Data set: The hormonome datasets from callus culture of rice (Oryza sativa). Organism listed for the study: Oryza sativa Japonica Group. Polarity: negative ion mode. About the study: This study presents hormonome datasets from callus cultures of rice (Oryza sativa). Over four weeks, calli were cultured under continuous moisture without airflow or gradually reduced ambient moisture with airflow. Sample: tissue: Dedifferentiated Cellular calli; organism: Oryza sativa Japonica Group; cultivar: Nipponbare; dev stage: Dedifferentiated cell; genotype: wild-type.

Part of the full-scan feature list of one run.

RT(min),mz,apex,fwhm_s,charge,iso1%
6.09,289.051,1.7e4,6,-,-
6.10,291.160,2.0e3,4,-,-
6.10,289.040,5.9e3,8,-,-
6.18,289.166,1.1e7,5,-,-
6.18,291.172,2.2e5,4,-,-
6.18,291.181,1.9e5,5,-,-
6.23,290.988,1.6e3,2,-,-
6.32,291.164,1.9e5,5,-,-
6.34,291.063,3.3e4,8,-,-
6.35,289.113,8.2e5,5,-,-
6.36,291.117,1.1e4,4,-,-
6.37,289.012,4.4e3,10,-,-
6.38,289.061,1.5e4,11,-,-
6.40,291.181,1.8e5,6,-,-
6.42,289.139,1.0e4,9,-,-
6.44,291.145,4.3e5,9,-,-
6.45,289.051,4.7e3,4,-,-
6.45,289.143,1.2e4,12,-,-
6.46,291.091,1.7e6,6,-,-
6.48,291.108,3.4e5,10,-,-
6.48,289.166,3.4e6,16,-,-
6.51,289.122,1.8e4,3,-,-
6.54,289.105,3.3e4,5,-,-
6.55,291.160,1.5e3,3,-,-
6.56,289.051,1.4e5,9,-,-
6.58,291.160,1.4e3,3,-,-
6.58,291.047,9.1e3,12,-,-
6.62,289.180,1.8e4,18,-,-
6.62,289.187,8.2e3,2,-,-
6.62,291.171,5.5e4,16,-,-
6.62,289.076,4.8e4,8,-,-
6.63,289.152,1.8e4,13,-,-
6.65,289.060,1.4e4,7,-,-
6.69,289.130,1.2e6,15,-,-
6.69,291.135,2.1e4,13,-,-
6.69,291.118,7.8e3,5,-,-
6.70,291.055,3.5e4,5,-,-
6.73,291.063,1.8e4,6,-,-
6.73,291.196,4.0e3,27,-,-
6.76,291.181,2.2e5,8,-,-
6.83,291.160,2.8e3,2,-,-
6.85,289.112,3.1e5,6,-,-
6.85,291.096,3.5e5,6,-,-
6.89,289.083,3.4e6,5,-,-
6.91,291.055,8.4e4,6,-,-
6.92,289.104,3.7e4,6,-,-
6.92,289.120,1.0e4,3,-,-
6.97,289.142,6.9e3,4,-,-
6.97,289.141,6.7e3,10,-,-
6.97,291.012,1.3e4,6,-,-
7.02,291.181,2.1e5,6,-,-
7.03,289.076,2.6e5,8,-,-
7.06,289.122,7.2e3,8,-,-
7.08,289.092,1.2e5,8,-,-
7.11,289.143,5.3e3,6,-,-
7.14,289.105,2.6e3,2,-,-
7.16,291.091,3.9e5,8,-,-
7.17,289.084,3.5e5,6,-,-
7.18,291.055,2.0e5,6,-,-
7.20,291.145,3.1e5,8,-,-
7.25,291.171,1.1e5,5,-,-
7.25,289.166,6.0e6,5,-,-
7.27,291.099,7.6e4,7,-,-
7.29,289.062,3.5e4,25,-,-
7.29,290.988,2.3e3,6,-,-
7.36,289.093,1.4e5,8,-,-
7.36,291.161,1.6e3,2,-,-
7.38,290.988,1.8e3,4,-,-
7.39,289.012,5.2e3,10,-,-
7.39,289.202,4.4e3,4,-,-
7.44,289.130,2.5e6,8,-,-
7.45,291.136,1.5e5,6,-,-
7.47,291.145,1.1e6,4,-,-
7.52,137.052,5.7e3,4,-,-
7.52,137.061,5.7e3,5,-,-
7.53,141.017,2.5e4,30,-,-
7.57,141.019,2.2e4,71,-,-
7.57,141.092,1.4e4,10,-,-
7.57,141.031,3.5e3,9,-,-
7.58,137.004,1.3e3,9,-,-
7.60,137.036,3.8e3,9,-,-
7.61,141.050,3.5e3,8,-,-
7.62,141.047,5.5e2,7,-,-
7.63,136.992,4.9e3,15,-,-
7.66,137.099,1.3e3,2,-,-
7.67,137.020,6.9e3,8,-,-
7.68,141.050,3.5e3,2,-,-
7.68,141.031,3.3e3,30,-,-
7.70,141.075,5.7e2,5,-,-
7.72,141.038,1.1e3,9,-,-
7.73,136.999,1.1e3,5,-,-
7.74,141.050,5.5e3,4,-,-
7.75,137.072,9.8e2,9,-,-
7.80,137.030,1.2e3,4,-,-
7.81,140.986,2.7e4,20,-,-
7.83,137.024,1.8e5,27,-,-
7.85,140.986,2.6e4,11,-,-
7.86,137.044,1.7e3,7,-,-
7.89,137.030,7.0e2,2,-,-
7.90,137.019,1.4e3,2,-,-
7.91,137.035,2.9e3,2,-,-
7.94,141.056,7.4e4,11,-,-
7.95,136.974,6.9e2,2,-,-
7.95,137.020,1.4e3,4,-,-
7.96,137.004,8.3e2,2,-,-
7.97,141.039,7.7e2,7,-,-
8.00,141.050,2.5e5,8,-,-
8.01,137.061,1.5e4,7,-,-
8.07,137.024,1.4e5,45,-,-
8.15,137.036,2.5e3,10,-,-
8.19,136.999,7.9e2,5,-,-
8.24,141.067,8.1e2,3,-,-
8.27,137.097,9.1e3,9,-,-
8.27,141.092,1.8e4,16,-,-
8.31,137.061,3.5e3,5,-,-
8.31,136.991,2.9e3,2,-,-
8.32,137.072,6.7e2,6,-,-
8.33,141.067,6.8e2,4,-,-
8.38,141.067,8.2e2,3,-,-
8.39,136.991,3.4e3,5,-,-
8.40,137.036,2.8e3,23,-,-
8.41,140.986,2.4e4,17,-,-
8.41,137.004,8.4e2,3,-,-
8.44,141.050,4.0e3,2,-,-
8.45,137.050,1.0e3,9,-,-
8.45,137.052,8.4e2,6,-,-
8.47,136.991,2.4e3,5,-,-
8.48,137.080,4.3e2,3,-,-
8.49,141.002,1.8e3,12,-,-
8.50,141.067,3.6e2,2,-,-
8.56,137.097,6.8e3,10,-,-
8.57,137.061,4.3e3,14,-,-
8.58,137.044,1.5e3,14,-,-
8.61,141.038,1.5e4,7,-,-
8.61,141.050,2.8e3,12,-,-
8.61,137.061,4.1e3,6,-,-
8.62,141.092,1.7e4,9,-,-
8.62,141.031,3.4e3,5,-,-
8.63,137.072,9.9e2,6,-,-
8.65,137.004,7.5e2,5,-,-
8.67,141.056,1.5e4,13,-,-
8.69,137.036,2.6e3,4,-,-
8.69,136.999,1.2e3,5,-,-
8.72,347.099,2.9e4,7,-,-
8.74,349.151,7.7e5,13,-,-
8.75,347.136,2.5e5,7,-,-
8.76,347.207,6.1e4,30,-,-
8.80,349.187,1.0e7,5,-,-
8.83,347.089,2.9e5,6,-,-
8.85,347.146,5.8e3,8,-,-
8.91,347.172,1.2e6,12,-,-
8.91,349.178,2.7e4,4,-,-
8.98,349.070,3.7e3,6,-,-
8.98,347.143,2.5e3,3,-,-
8.99,347.056,3.6e3,2,-,-
9.00,347.244,1.9e3,4,-,-
9.03,347.155,3.0e4,10,-,-
9.03,349.187,1.8e6,7,-,-
9.03,349.163,1.0e6,5,-,-
9.03,349.141,9.5e5,6,-,-
9.15,349.051,1.7e3,4,-,-
9.17,347.226,2.6e3,5,-,-
9.19,349.097,5.4e4,13,-,-
9.20,347.190,2.5e4,6,-,-
9.20,347.080,6.3e3,17,-,-
9.26,347.007,2.0e3,3,-,-
9.31,349.159,3.8e3,6,-,-
9.32,347.144,8.5e3,4,-,-
9.35,346.984,1.9e3,3,-,-
9.35,349.133,3.4e4,23,-,-
9.35,349.161,5.4e3,7,-,-
9.37,349.178,2.2e4,13,-,-
9.38,347.126,6.0e5,12,-,-
9.41,347.135,2.6e5,7,-,-
9.44,349.187,3.1e5,7,-,-
9.45,349.141,1.8e5,6,-,-
9.46,347.072,2.8e3,4,-,-
9.47,349.115,4.6e4,8,-,-
9.54,178.999,4.8e3,37,-,-
9.57,179.083,7.5e3,11,-,-
9.62,179.088,1.2e4,8,-,-
9.64,174.078,1.5e3,13,-,-
9.70,179.119,2.4e4,6,-,-
9.73,179.091,3.3e3,7,-,-
9.80,178.994,3.8e3,71,-,-
9.80,179.002,1.9e3,7,-,-
9.82,174.078,1.2e3,17,-,-
9.85,174.095,7.8e2,3,-,-
9.87,174.049,1.2e3,11,-,-
9.88,174.122,4.8e3,7,-,-
9.90,179.014,1.2e4,53,-,-
9.91,179.046,2.3e3,16,-,-
9.93,174.096,1.4e3,4,-,-
9.96,174.049,1.6e3,5,-,-
10.04,178.978,1.1e4,53,-,-
10.04,174.094,6.1e2,2,-,-
10.08,174.078,1.1e3,3,-,-
10.09,174.102,1.4e3,8,-,-
10.09,179.048,1.2e5,8,-,-
10.18,174.068,4.2e3,7,-,-
